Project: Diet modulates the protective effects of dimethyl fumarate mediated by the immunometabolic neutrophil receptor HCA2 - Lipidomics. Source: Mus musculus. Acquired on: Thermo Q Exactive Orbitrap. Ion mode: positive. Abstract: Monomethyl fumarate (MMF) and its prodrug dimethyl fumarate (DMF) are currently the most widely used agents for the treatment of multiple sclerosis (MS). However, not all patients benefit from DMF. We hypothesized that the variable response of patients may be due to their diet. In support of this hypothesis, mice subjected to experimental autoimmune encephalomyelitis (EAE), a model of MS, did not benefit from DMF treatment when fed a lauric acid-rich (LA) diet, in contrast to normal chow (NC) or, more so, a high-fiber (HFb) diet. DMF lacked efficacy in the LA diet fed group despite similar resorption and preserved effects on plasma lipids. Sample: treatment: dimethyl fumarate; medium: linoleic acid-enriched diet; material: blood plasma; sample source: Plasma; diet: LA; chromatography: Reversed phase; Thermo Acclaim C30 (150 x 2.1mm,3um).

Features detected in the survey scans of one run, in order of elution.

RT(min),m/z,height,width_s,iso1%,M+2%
17.25,761.628,2.8e5,11,46,-
17.25,624.577,2.4e5,9,46,-
17.25,906.732,2.3e5,24,59,-
17.25,764.658,2.3e5,9,60,-
17.25,806.680,2.2e5,9,55,-
17.29,733.613,3.9e5,18,-,-
17.29,1126.846,2.3e5,19,70,30
17.29,773.604,2.3e5,7,56,-
17.31,690.638,7.4e6,10,48,11
17.31,668.656,6.0e6,10,47,11
17.31,650.646,9.1e5,12,43,16
17.31,836.697,4.8e5,9,-,-
17.31,986.759,3.9e5,12,67,-
17.31,751.625,2.6e5,10,55,-
17.31,1358.290,2.5e5,7,102,44
17.31,1405.235,2.4e5,9,92,63
17.31,706.612,2.4e5,10,-,-
17.31,1008.741,2.3e5,12,69,-
17.35,1326.262,9.7e5,8,92,44
17.35,600.609,8.0e5,10,47,-
17.38,618.619,7.3e6,10,45,10
17.38,636.630,3.5e6,10,44,11
17.38,1294.235,1.2e6,8,98,45
17.38,674.585,4.5e5,11,44,13
17.40,705.580,3.3e5,10,53,-
17.40,1012.773,2.2e5,16,65,-
17.45,919.686,5.5e5,20,43,-
17.48,765.601,7.7e6,10,51,15
17.48,851.698,1.9e6,15,52,14
17.48,781.575,1.0e6,7,-,-
17.48,543.440,3.6e5,14,-,-
17.52,829.715,9.9e6,20,50,13
17.52,760.644,6.3e6,14,50,13
17.52,848.693,1.8e6,10,60,-
17.52,1432.175,1.5e6,10,96,-
17.52,808.699,7.6e5,13,-,-
17.56,684.692,1.6e6,12,-,-
17.56,774.637,9.1e5,16,72,-
17.56,858.692,8.4e5,18,83,-
17.56,786.636,7.2e5,13,46,-
17.56,1176.852,6.7e5,15,47,-
17.56,880.715,6.3e5,22,-,-
17.56,812.652,6.2e5,12,-,-
17.56,826.709,5.9e5,13,77,-
17.56,939.787,5.7e5,16,71,-
17.56,664.457,3.8e5,37,-,-
17.56,904.715,3.4e5,19,-,-
17.56,1168.835,3.3e5,21,-,-
17.56,648.632,2.7e5,17,-,-
17.59,1372.118,6.4e6,12,91,45
17.59,757.554,4.7e6,12,63,-
17.59,725.638,3.7e6,12,74,29
17.59,1424.131,1.9e6,9,92,48
17.59,1357.320,1.7e6,9,-,-
17.59,988.768,1.5e6,12,59,-
17.59,962.754,1.5e6,12,81,28
17.59,825.540,1.4e6,12,55,-
17.59,774.542,1.2e6,12,52,-
17.59,747.524,1.1e6,12,52,44
17.59,961.517,9.8e5,15,69,-
17.59,339.032,8.6e5,9,-,-
17.59,339.282,7.6e5,9,-,-
17.59,740.519,6.8e5,12,-,-
17.59,984.736,6.6e5,12,-,-
17.59,896.708,6.5e5,34,81,-
17.59,979.782,4.8e5,12,-,-
17.59,762.592,4.8e5,19,-,-
17.59,282.278,4.4e5,12,-,-
17.59,740.670,4.4e5,15,-,-
17.59,920.705,3.8e5,17,-,-
17.59,922.722,3.1e5,28,-,-
17.59,609.582,2.3e5,21,-,-
17.64,1377.205,1.2e7,9,90,56
17.64,994.328,6.8e6,10,92,82
17.64,684.564,3.6e6,12,48,-
17.64,634.647,2.5e6,9,49,-
17.64,856.714,2.1e6,21,51,-
17.64,684.533,1.7e6,12,-,-
17.64,893.527,1.5e6,12,57,-
17.64,985.738,7.9e5,12,-,-
17.64,1029.502,7.8e5,12,-,-
17.64,627.533,6.8e5,15,30,-
17.64,965.804,6.7e5,17,52,-
17.64,698.625,6.7e5,9,-,-
17.64,693.604,5.7e5,10,-,-
17.64,771.568,5.5e5,12,-,-
17.64,1006.721,5.1e5,15,-,-
17.64,907.544,5.1e5,12,-,-
17.64,583.508,4.9e5,12,-,-
17.64,975.533,4.6e5,12,-,-
17.64,690.520,4.2e5,12,-,-
17.64,1043.521,4.0e5,12,-,-
17.64,577.517,2.9e5,19,-,-
17.64,910.518,2.7e5,15,-,-
17.68,411.345,5.4e6,10,-,-
17.68,731.556,3.8e6,12,45,19
17.68,628.373,1.4e6,10,32,-
17.68,1398.132,1.4e6,10,92,-
17.68,783.571,1.2e6,14,-,-
17.68,465.393,1.1e6,11,40,-
